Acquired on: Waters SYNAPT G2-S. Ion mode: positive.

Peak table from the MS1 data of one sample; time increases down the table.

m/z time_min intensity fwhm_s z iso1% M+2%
146.060 1.05 4.1e3 4 1 12 -
121.065 1.05 3.1e3 3 - - -
154.086 1.05 2.9e3 8 - - -
348.068 1.05 2.4e3 3 - - -
134.028 1.05 2.0e3 4 - - -
178.098 1.05 1.6e3 4 - - -
267.095 1.05 1.5e3 7 - - -
176.037 1.05 1.4e3 4 - - -
286.092 1.05 1.2e3 3 - - -
318.129 1.05 9.4e2 4 - - -
258.095 1.05 6.4e2 12 - - -
174.886 1.05 5.8e2 9 - - -
138.092 1.05 4.8e2 6 - - -
145.107 1.05 3.7e2 6 - - -
527.158 1.05 3.7e2 8 - - -
284.113 1.05 3.6e2 11 - - -
324.105 1.07 6.3e3 5 - - -
659.112 1.07 4.9e3 5 - - -
174.055 1.07 4.8e3 4 - - -
186.076 1.07 4.8e3 5 - - -
233.113 1.07 3.5e3 6 - - -
416.177 1.07 1.6e3 4 - - -
278.066 1.07 9.7e2 6 - - -
246.097 1.07 9.7e2 7 - - -
510.064 1.07 7.8e2 4 - - -
232.061 1.07 6.1e2 9 - - -
383.080 1.07 4.2e2 8 - - -
366.109 1.07 4.0e2 10 - - -
284.122 1.07 3.2e2 4 - - -
135.030 1.08 6.5e3 5 - - -
196.097 1.08 5.8e3 5 1 11 -
158.081 1.08 2.7e3 5 - - -
407.116 1.08 2.1e3 7 - - -
110.035 1.08 1.6e3 5 - - -
153.054 1.08 8.4e2 8 - - -
150.103 1.08 8.1e2 4 - - -
132.102 1.11 6.5e3 5 - - -
168.065 1.11 5.3e3 5 - - -
230.114 1.11 4.9e3 6 - - -
108.045 1.11 3.6e3 6 - - -
